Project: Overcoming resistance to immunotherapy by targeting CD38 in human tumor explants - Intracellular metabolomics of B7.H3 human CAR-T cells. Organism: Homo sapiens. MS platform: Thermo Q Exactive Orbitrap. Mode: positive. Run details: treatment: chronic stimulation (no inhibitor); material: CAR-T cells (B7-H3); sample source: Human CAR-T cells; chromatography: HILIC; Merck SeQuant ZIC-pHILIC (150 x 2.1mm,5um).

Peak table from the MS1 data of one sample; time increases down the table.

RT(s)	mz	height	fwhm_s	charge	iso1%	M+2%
1083	128.946	9.9e5	13	-	-	-
1083	128.963	7.0e5	18	-	-	-
1083	128.971	6.5e5	8	-	-	-
1083	286.928	3.6e5	38	-	-	-
1084	128.916	1.1e6	23	-	-	-
1084	128.993	9.4e5	7	-	-	-
1084	140.972	7.4e5	14	-	-	-
1084	235.015	2.1e5	6	-	-	-
1086	128.950	1.9e6	7	-	-	-
1086	144.138	3.0e5	121	-	-	-
1088	128.994	4.4e5	12	-	-	-
1088	250.178	2.3e5	10	-	-	-
1088	502.839	2.2e5	26	-	-	-
1090	180.964	5.9e5	25	-	-	-
1090	290.269	2.0e5	15	-	-	-
1092	78.956	8.6e5	6	-	-	-
1092	440.839	3.0e5	25	-	-	-
1092	128.916	2.7e5	8	-	-	-
1092	128.970	2.2e5	8	-	-	-
1093	184.920	1.7e6	15	-	-	-
1093	356.856	1.6e6	25	-	-	-
1093	146.926	1.1e6	16	-	-	-
1093	334.874	4.7e5	16	-	-	-
1093	224.913	3.5e5	15	-	-	-
1093	418.857	3.4e5	21	-	-	-
1093	268.902	3.1e5	27	-	-	-
1093	163.072	2.8e5	57	-	-	-
1093	674.748	2.1e5	16	-	-	-
1093	524.821	2.0e5	25	-	-	-
1098	78.956	1.2e6	13	-	-	-
1098	462.821	7.5e5	20	1	6	7
1098	502.813	4.6e5	15	-	-	-
1099	396.849	1.1e6	25	-	-	-
1099	568.785	4.5e5	14	-	-	-
1099	202.180	4.4e5	105	-	-	-
1099	129.139	3.5e5	18	-	-	-
1100	250.051	1.9e6	17	1	7	9
1100	266.866	9.2e5	17	-	-	-
1100	94.930	3.6e5	15	-	-	-
1100	210.089	3.2e5	18	-	-	-
1100	200.894	3.1e5	19	-	-	-
1100	584.759	2.7e5	14	-	-	-
1100	518.787	2.6e5	17	-	-	-
1101	412.823	5.0e5	16	-	-	-
1101	478.795	4.1e5	16	-	-	-
1101	176.876	2.5e5	14	-	-	-
1106	306.858	8.2e5	18	-	-	-
1106	372.830	5.9e5	18	-	-	-
1106	282.840	2.1e5	13	-	-	-
1106	388.804	2.1e5	14	-	-	-
1106	322.832	2.0e5	14	-	-	-
1113	83.060	1.5e6	78	-	-	-
1113	105.042	4.5e5	7	-	-	-
1123	144.982	3.8e5	105	-	-	-
1124	228.196	5.0e5	105	-	-	-
1130	123.040	7.4e5	87	1	15	-
1130	98.071	6.6e5	8	-	-	-
1130	164.067	3.4e5	87	-	-	-
1130	139.018	2.8e5	16	-	-	-
1130	186.944	2.3e5	52	-	-	-
1138	266.915	2.1e5	52	-	-	-
1139	152.047	5.6e5	105	-	-	-
1151	446.847	4.6e5	5	-	-	-
1151	486.839	2.9e5	6	-	-	-
1151	552.812	2.2e5	8	-	-	-
1155	244.933	2.1e5	78	-	-	-
1157	343.145	6.7e5	28	2	31	-
1157	154.045	2.0e5	112	-	-	-
1159	124.087	1.8e6	5	-	-	-
1167	155.107	2.8e5	41	-	-	-
1167	119.090	2.4e5	113	-	-	-
1168	143.040	1.5e6	76	-	-	-
1168	296.926	4.8e5	80	-	-	-
1168	168.069	2.1e5	106	-	-	-
1168	422.866	2.0e5	68	-	-	-
1170	98.071	1.3e6	8	-	-	-
1170	74.097	6.2e5	115	-	-	-
1185	128.107	3.6e5	113	-	-	-
1186	438.842	2.2e5	69	-	-	-
1190	104.071	1.3e6	41	-	-	-
1190	88.076	1.2e6	116	-	-	-
1193	114.092	1.7e6	41	-	-	-
1193	125.071	2.3e5	105	-	-	-
1195	133.105	3.8e5	41	-	-	-
1196	351.938	5.6e5	30	1	15	-
1196	452.881	2.1e5	30	-	-	-
1197	119.040	5.0e5	79	-	-	-
1198	273.960	2.9e5	41	-	-	-
1198	274.994	2.8e5	40	-	-	-
1198	284.197	2.0e5	41	-	-	-
1199	143.040	1.6e6	11	1	4	-
1199	239.139	1.6e6	87	1	12	-
1199	187.225	8.9e5	123	-	-	-
1199	194.085	8.4e5	30	-	-	-
1199	197.017	5.7e5	41	-	-	-
1199	190.108	5.5e5	41	-	-	-
1199	149.024	5.1e5	105	-	-	-
1199	198.001	4.5e5	41	-	-	-
1199	109.101	3.5e5	87	-	-	-
1199	297.960	3.4e5	40	-	-	-
1199	241.155	3.3e5	87	1	14	-
1199	187.144	2.7e5	87	-	-	-
